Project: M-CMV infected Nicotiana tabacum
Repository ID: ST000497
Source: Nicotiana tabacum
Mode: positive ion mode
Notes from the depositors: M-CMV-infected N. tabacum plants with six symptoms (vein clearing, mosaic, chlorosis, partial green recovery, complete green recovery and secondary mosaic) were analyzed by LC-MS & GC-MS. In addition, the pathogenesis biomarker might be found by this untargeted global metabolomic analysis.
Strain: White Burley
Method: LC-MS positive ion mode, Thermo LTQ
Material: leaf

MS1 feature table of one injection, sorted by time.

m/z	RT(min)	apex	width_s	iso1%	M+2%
441.4	5.12	5.1e4	2	-	-
315.2	5.12	4.6e4	2	-	-
705.8	5.12	2.3e4	3	-	-
945.8	5.12	2.1e4	2	80	-
692.1	5.12	2.0e4	3	-	-
697.6	5.12	1.9e4	4	-	-
593.4	5.12	1.7e4	6	-	-
767.3	5.12	1.7e4	3	-	-
430.4	5.12	1.4e4	5	-	-
294.2	5.13	7.0e4	2	-	-
866.7	5.13	5.9e4	1	-	-
460.3	5.13	5.2e4	1	-	-
446.3	5.13	3.6e4	2	-	-
854.1	5.13	3.5e4	4	-	-
505.3	5.13	2.8e4	3	50	-
149.1	5.13	2.2e4	3	-	-
502.2	5.13	2.0e4	3	-	-
706.6	5.13	1.8e4	2	-	-
488.5	5.13	1.8e4	2	-	-
415.3	5.14	5.5e4	2	32	-
756.9	5.14	5.3e4	2	-	-
853.7	5.14	4.0e4	2	-	-
794.1	5.14	3.8e4	2	-	-
253.3	5.14	3.1e4	3	-	-
474.2	5.14	3.0e4	2	-	-
453.4	5.14	2.9e4	3	41	-
440.5	5.14	2.7e4	2	-	-
231.2	5.14	2.7e4	2	-	-
750.1	5.14	2.5e4	4	-	-
577.1	5.14	2.2e4	2	38	-
774.7	5.14	1.6e4	2	-	-
695.9	5.14	1.6e4	4	-	-
868.7	5.14	1.5e4	5	-	-
234.0	5.14	6.7e4	2	-	-
330.3	5.14	6.1e4	2	-	-
239.2	5.14	5.1e4	2	-	-
665.1	5.14	3.5e4	2	-	-
663.0	5.14	3.2e4	2	-	-
799.6	5.14	2.9e4	3	-	-
795.5	5.14	1.7e4	3	-	-
